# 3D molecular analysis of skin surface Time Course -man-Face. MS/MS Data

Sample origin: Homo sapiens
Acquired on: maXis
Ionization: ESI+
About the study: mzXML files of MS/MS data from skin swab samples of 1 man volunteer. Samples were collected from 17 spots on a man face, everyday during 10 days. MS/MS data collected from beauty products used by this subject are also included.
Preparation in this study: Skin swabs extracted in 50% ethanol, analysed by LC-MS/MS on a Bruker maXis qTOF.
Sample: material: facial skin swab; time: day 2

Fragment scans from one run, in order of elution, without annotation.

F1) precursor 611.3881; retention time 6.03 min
m/e	609.327	287.179	412.795	545.308	609.381	369.815	201.151	214.800	453.302	502.758	277.199	428.218	251.144	294.210	532.298	297.252	478.849	506.541	545.136	606.224	321.165	411.054	569.410	149.094	224.910	239.172	571.297	593.317	440.291	407.141	551.254	478.992	417.219	577.336	259.104	611.395
RA	100	56	54	51	51	49	47	46	46	45	42	40	39	39	39	38	35	35	35	35	34	34	34	33	31	31	31	28	27	26	26	25	24	22	21	21

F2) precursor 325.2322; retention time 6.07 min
m/e	325.233	137.130	204.940	251.065	307.266	298.159	217.098	307.182	249.821	225.782	263.899	314.660	262.898	195.083	236.058	109.105	289.246	305.809	323.186	193.148	196.956	282.319	244.063	299.087	285.278	299.897	93.919	154.874
RA	100	11	11	10	10	9	9	9	8	7	7	7	7	7	7	6	6	6	6	6	6	6	6	5	5	5	3	3

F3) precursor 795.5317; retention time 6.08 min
m/e	452.154	200.105	400.880	793.386	777.919	688.322	301.180	735.471	734.899	291.064	346.773	137.123	242.923	787.435	584.362	263.224	425.179	525.336	263.059	579.350	788.083	660.363	793.402	238.164	371.171	675.470	793.443	655.325	663.451	745.404	793.427	758.727	339.217	498.896	518.308	519.627
RA	100	96	92	91	89	87	77	77	75	72	72	70	70	70	66	64	64	64	62	62	62	60	58	57	57	57	57	53	53	53	53	51	49	49	49	49

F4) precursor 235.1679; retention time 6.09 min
m/e	235.169	174.063	160.185	213.923	210.251	135.119	219.139	180.102	233.114	211.025	206.759	179.123
RA	100	17	16	16	15	14	13	10	9	8	6	4

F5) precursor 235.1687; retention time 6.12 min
m/e	235.169	137.067	179.101	191.120	212.142	135.056	219.136	172.068	233.078	214.008
RA	100	24	23	23	21	19	18	16	15	14

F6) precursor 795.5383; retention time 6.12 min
m/e	795.542	210.193	276.164	212.111	651.562	639.300	484.247	569.278	775.497	793.470	532.184	569.326	780.466	422.251	690.425	779.521	783.934	430.937	529.218	758.455	737.380	123.085	204.934	584.864	411.289	666.517	753.213	793.363	225.089	607.288	226.953	410.853	444.251	770.158	779.054	249.036
RA	100	20	19	19	18	18	18	16	16	16	16	16	16	15	15	15	15	15	15	15	14	14	14	14	13	13	13	13	12	12	12	12	12	12	12	11

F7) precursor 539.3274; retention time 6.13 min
m/e	537.314	351.269	498.493	285.230	479.860	513.301	521.299	355.280	523.328	129.069	489.989	403.288	367.264	434.908	500.980	442.236	483.333	522.304	343.181	506.353	444.339	537.256	523.360	536.260	423.114	420.888	451.356
RA	100	58	54	53	53	53	48	47	46	42	42	40	39	38	36	35	33	33	31	31	30	28	26	26	25	24	6

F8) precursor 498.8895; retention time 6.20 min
m/e	439.319	135.080	497.319	419.185	209.196	453.121	402.078	496.334	496.358	216.923	292.911	496.348	226.955	257.087	490.292	421.021	323.920
RA	100	94	89	85	78	78	76	72	72	63	61	56	50	50	24	19	9

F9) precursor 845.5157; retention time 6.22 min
m/e	845.523	465.258	799.389	824.929	748.637	843.941	243.119	370.329	288.915	828.460	296.122	511.359	741.569	413.269	807.993	367.668	633.366	376.254	843.473	377.232	420.135	561.814	200.100	597.319	365.165	397.287	515.246	611.302	79.011	123.078	709.130	735.354	436.295	777.593	812.491	832.842
RA	100	39	39	38	34	34	33	32	31	31	31	31	31	30	30	29	29	28	28	26	26	26	26	26	25	25	25	25	24	24	24	24	23	23	23	23

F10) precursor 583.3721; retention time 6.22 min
m/e	583.366	201.055	537.279	555.332	534.809	536.297	314.852	400.909	549.793	581.351	227.175	534.298	581.125	229.132	323.145	335.143	505.288	485.023	361.428	374.916	362.939	450.257	485.347	337.172	542.959	299.198	302.817	366.741	564.899	288.909	447.163	581.034	311.007	487.850	356.075	400.137
RA	100	96	96	90	84	80	76	76	75	75	73	73	71	69	67	67	65	63	61	61	57	57	57	55	55	49	47	47	45	41	39	37	35	29	20	12

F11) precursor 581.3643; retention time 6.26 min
m/e	581.367	186.085	365.147	484.268	579.327	413.244	459.263	227.130	369.268	287.155	371.194	200.948	258.723	265.026	366.135	430.932	261.094	331.173	470.238	512.304	525.355	551.347	199.093	509.268	469.232	427.872	482.820	497.053	579.269	308.880	498.327	294.729	579.830	303.125	561.365	224.910
RA	100	18	17	17	17	15	14	13	13	13	13	12	12	12	12	12	12	12	12	12	11	11	11	11	10	10	10	10	10	9	9	9	9	8	8	8

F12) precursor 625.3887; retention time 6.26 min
m/e	625.396	155.065	610.288	553.298	227.139	287.153	365.153	476.213	315.303	623.301	479.031	170.095	397.076	564.359	483.266	623.407	271.149	600.816	623.318	623.444	418.879	489.199	547.298	623.362	235.236	414.179	455.058	352.901	622.359	391.193	431.114	555.364	521.476	597.080	383.102	421.923
RA	100	54	38	35	31	29	29	29	28	27	26	26	25	24	22	22	21	21	21	21	20	20	20	20	19	19	19	18	18	17	16	16	15	15	13	12

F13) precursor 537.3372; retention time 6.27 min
m/e	537.339	288.915	471.117	509.312	201.106	145.102	264.932	447.221	499.168	156.081	459.775	365.141	238.078	422.856	356.875	465.241	534.339	352.224	225.110	287.148	366.131	498.501	295.953	75.105	284.907	361.004	535.324	535.402	280.973	498.750	522.995	534.896	439.769	347.084	534.762	535.711
RA	100	32	31	28	25	24	24	24	23	22	21	20	20	19	18	18	18	17	16	16	16	16	15	15	15	15	15	15	12	12	12	12	11	8	8	7

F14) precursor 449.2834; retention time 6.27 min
m/e	449.287	447.238	226.953	405.220	363.910	369.306	281.921	366.135	383.153	338.097	365.134	447.200	337.164	447.280	411.272	311.927	371.816	414.321	433.294	175.031	356.432
RA	100	23	18	16	16	16	15	15	15	15	14	14	13	13	13	11	11	9	8	7	4

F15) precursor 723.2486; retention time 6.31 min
m/e	381.110	382.114	383.102	721.454	430.911	496.863	591.389	125.100	658.121	698.480	453.858	591.341	112.048	270.255	278.158	288.344	377.235	632.058	719.545	481.299	719.383	720.415	275.195	561.328	415.245	708.346	632.494	379.934	629.429	393.227	380.268	230.094	661.392	708.383	676.319	141.095
RA	100	46	40	30	26	25	24	22	21	21	20	20	20	20	20	20	20	20	20	19	18	18	17	17	16	16	15	15	15	14	13	13	12	12	12	11

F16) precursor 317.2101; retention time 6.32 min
m/e	317.207	250.082	279.238	278.234	220.806	112.128
RA	100	19	15	12	11	3

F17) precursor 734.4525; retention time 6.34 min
m/e	392.314	212.992	395.238	640.829	363.178	390.905	200.139	365.124	236.159	424.900	690.151	708.880	365.146	731.412	283.169	345.096	371.159	177.117	203.146	389.294	600.888	732.473	307.182	394.322	253.037	553.307	441.887	393.314	270.975	395.325	732.489	437.193	429.243	451.228	338.129	584.622
RA	100	34	29	29	26	26	26	25	23	23	23	23	23	23	22	22	22	22	22	22	22	22	21	21	20	20	20	19	19	19	19	18	17	17	17	17

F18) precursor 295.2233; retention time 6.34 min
m/e	256.263	256.748	277.210	131.087	257.255	237.194	158.964	226.947	259.193	151.110	293.206	259.251	285.767
RA	100	83	81	75	75	72	66	62	58	55	47	30	9

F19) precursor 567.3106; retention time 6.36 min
m/e	567.316	365.142	438.209	448.244	430.915	226.950	366.146	381.305	294.951	312.183	519.845	564.363	253.189	362.848	507.943	565.366	565.286	397.294	320.883	366.969	339.184	158.953	557.627	289.169	237.035
RA	100	39	37	37	37	34	33	33	32	31	31	31	30	30	29	28	28	26	24	24	24	23	15	9	7

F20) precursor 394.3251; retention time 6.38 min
m/e	392.311	394.331	158.069	147.096	267.732	236.165	335.113	176.831	263.130	329.197	339.199	135.001	333.127	359.078	209.893	327.239	392.204	135.082	331.723	248.094	293.091	319.221	280.243	391.299	327.185	352.206	369.295	387.764	214.185
RA	100	63	28	25	23	22	22	20	19	19	19	19	19	19	17	17	17	17	17	16	14	14	13	12	11	11	10	5	5

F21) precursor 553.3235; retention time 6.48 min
m/e	551.378	551.335	272.294	405.256	277.140	532.390	339.093	528.009	518.784	158.966	524.799	259.114	506.800	550.362	407.149	526.989	551.358	376.860	301.136	293.214	549.815	550.222	107.083	362.154	273.106	418.858	420.885	342.908	352.897	372.918	528.068	197.960
RA	100	85	67	66	58	55	50	49	47	45	45	42	42	42	39	39	39	37	36	34	33	33	32	32	30	30	27	22	18	18	13	5

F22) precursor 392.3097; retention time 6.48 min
m/e	392.314	330.039	369.784	390.280	390.245	221.760
RA	100	43	43	38	30	13

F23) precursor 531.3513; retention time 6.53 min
m/e	529.305	529.818	529.340	326.937	240.884	385.346	327.236	493.342	311.253	387.239	531.352	403.228	452.363	258.906	471.266	301.129	417.191	511.368	352.830	513.332	370.229	529.740	516.584	369.219	261.880
RA	100	89	59	54	51	47	45	43	42	41	41	40	40	39	39	32	32	32	30	23	16	15	14	11	5

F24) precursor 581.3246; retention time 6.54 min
m/e	581.331	579.320	447.221	578.329	135.054	381.200	358.886	414.836	284.252	362.947	374.195	578.283	372.856	227.130	378.887	567.360	209.152	511.777	570.865	485.009	311.927	264.126	501.808	249.183	378.206	519.736	311.836	579.364	136.953	486.742	301.141	579.226	381.305	123.030	435.028
RA	100	14	13	12	12	11	10	10	10	10	10	10	10	9	9	9	9	8	8	8	8	8	8	7	7	7	7	7	7	7	6	6	6	6	6

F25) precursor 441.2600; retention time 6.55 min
m/e	441.263	185.104	338.170	439.251	217.187	419.217	438.522	311.217	423.318	315.187	351.172	111.043	283.263	421.878	341.317	439.297	217.110	326.121	287.088
RA	100	29	29	29	28	26	26	23	23	22	22	20	20	18	14	10	9	7	4

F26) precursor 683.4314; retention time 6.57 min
m/e	683.426	681.405	597.319	479.280	608.779	681.333	374.865	282.025	332.154	127.049	288.996	435.219	598.335	421.281	142.061	331.175	427.308	454.282	522.126	468.160	492.312	391.189	517.257	666.453	226.953	173.127	419.339	420.228	179.229	231.140	374.788	611.365	605.420	360.214	643.316	609.875
RA	100	24	16	15	15	14	13	12	12	12	12	12	12	12	11	11	11	11	11	11	11	10	10	10	10	10	10	10	10	10	10	10	9	9	9	9

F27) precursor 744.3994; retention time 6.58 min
m/e	483.368	484.376	673.470	399.217	227.131	530.302	581.249	273.184	175.110	345.925	135.121	203.134	623.963	627.398	742.353	193.164	94.978	482.820	611.463	313.282	403.259	431.246	220.928	469.125	485.390	598.359	612.108	455.262	524.789	126.104	665.421	741.454	442.879	493.231	383.204	482.347
RA	100	56	50	41	40	39	38	37	32	32	31	31	31	30	30	29	27	27	27	27	27	27	26	25	25	25	25	24	24	23	23	23	22	22	21	21

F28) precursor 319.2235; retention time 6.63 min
m/e	319.226	204.988	317.216	205.125	253.217	264.242	159.026	317.158	227.085
RA	100	24	23	22	19	15	14	6	3

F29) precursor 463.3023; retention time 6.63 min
m/e	463.302	269.186	123.118	443.357	215.100	337.146	127.038	452.286	461.342	225.035	295.187	148.980	353.267	446.266	448.683	350.892	457.673	304.377
RA	100	17	16	15	14	14	14	13	13	13	13	12	11	10	10	5	5	2

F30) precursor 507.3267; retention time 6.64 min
m/e	507.330	421.211	505.332	423.237	111.045	446.283	471.275	155.060	158.963	112.045	319.221	381.172	263.993	475.076	477.099	199.120	287.105	254.083	430.916	271.139	314.191	398.978	410.441	493.183	243.119	429.166	336.404	459.352	421.392	252.860	287.145	422.856	477.199	505.269	505.377
RA	100	29	15	14	14	13	13	12	11	11	11	11	10	10	10	9	9	9	9	8	8	8	7	7	7	7	7	6	5	5	5	4	3	3	3

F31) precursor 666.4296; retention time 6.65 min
m/e	666.432	184.073	430.903	634.939	227.055	313.137	230.919	553.078	515.873	483.284	529.936	664.878	347.148	657.891	523.295	595.374	124.996	517.389	556.167	155.098	260.843	631.368	375.243	222.905	563.338	633.475	191.183	528.840	553.794	369.199	570.351	609.403	599.266	388.941	362.928	227.874
RA	100	50	30	29	27	27	25	25	23	23	23	23	22	22	21	21	21	20	20	19	19	19	18	18	18	18	17	17	17	17	17	17	15	14	14	13

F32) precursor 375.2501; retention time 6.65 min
m/e	375.246	319.164	183.138	373.237	181.180
RA	100	28	27	17	6

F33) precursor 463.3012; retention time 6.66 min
m/e	463.303	377.199	337.162	307.196	127.027	367.316	136.832	395.892	445.333	197.235	313.148	454.205	251.087	355.955	443.357	434.920	461.325	320.143	332.989	127.154	286.269	400.339	365.191	274.103	461.291	162.945	331.255	363.205	393.207
RA	100	11	6	5	5	5	5	4	4	4	4	4	4	4	4	3	3	3	3	3	3	3	3	2	2	2	2	2	2

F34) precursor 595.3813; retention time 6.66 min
m/e	595.382	509.277	480.331	450.198	523.309	276.173	469.255	151.111	209.942	261.187	376.204	350.304	344.960	445.245	510.271	226.129	423.368	226.953	304.141	391.233	161.091	209.121	465.340	397.251	487.318	244.935	593.339	112.010	303.142	580.156	502.865	227.121	529.891	556.294	235.127	593.375
RA	100	13	9	7	7	7	7	7	7	7	7	7	6	6	6	6	6	6	6	6	6	6	6	6	6	5	5	5	5	5	5	5	5	5	4	4

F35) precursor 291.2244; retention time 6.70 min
m/e	192.043	224.024	275.228	289.142	289.294	233.086	220.937
RA	100	89	78	78	67	38	33

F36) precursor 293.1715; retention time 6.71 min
m/e	293.170	158.959	291.189	235.151	168.965	181.046	289.145	200.217	291.227	291.157	197.095	223.113	228.223	233.153	184.987	257.029	226.953	113.010	174.899	291.047
RA	100	13	12	10	9	8	8	7	7	7	6	6	6	6	6	6	5	5	5	2

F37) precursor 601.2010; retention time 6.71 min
m/e	599.650	601.203	333.189	270.988	381.095	467.187	147.084	226.947	542.244	95.084	129.986	170.997	233.080	169.094	270.281	515.371	310.856	331.230	341.225	165.089	599.358	162.143	519.196	530.059	291.203	515.304	385.201	598.247	599.402	563.031	594.883	383.211	511.070	430.903	375.262	536.277
RA	100	91	74	69	66	66	63	63	62	60	60	60	60	57	57	56	53	51	51	50	50	49	49	49	47	46	43	43	43	41	41	40	40	35	34	28

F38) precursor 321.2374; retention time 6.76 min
m/e	319.224	268.224	261.159	204.934	217.119	114.963	261.117	263.111	319.303	98.976	313.032	175.031	319.097	275.122	307.245	296.228	232.935	257.150	263.199	286.933	301.295	276.895	217.040	294.200	266.070
RA	100	70	69	64	64	61	57	52	52	50	50	46	46	43	40	39	36	36	32	32	32	31	30	19	16

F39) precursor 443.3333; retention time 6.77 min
m/e	443.337	441.276	279.201	409.772	332.260	240.276	315.177	382.694	425.329	194.081	331.219	249.101	356.804	386.280	149.102	378.222	407.322	386.108	399.233	333.923	387.106	386.159
RA	100	50	46	43	42	36	36	32	32	31	29	28	28	28	27	23	23	17	15	14	11	7

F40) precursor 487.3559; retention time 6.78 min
m/e	220.931	389.698	158.976	195.083	485.289	272.041	405.260	470.359	212.981	263.130	458.146	469.293	485.110	376.316	402.017	283.022	485.368	315.190	444.082	294.944	475.266	335.941	485.237	485.320	138.066	226.953	453.141	418.997	236.845	359.225	255.051	405.204	407.177
RA	100	86	83	79	78	71	69	69	66	66	66	64	64	62	62	60	60	59	59	55	53	52	52	50	47	47	47	41	36	36	29	26	22
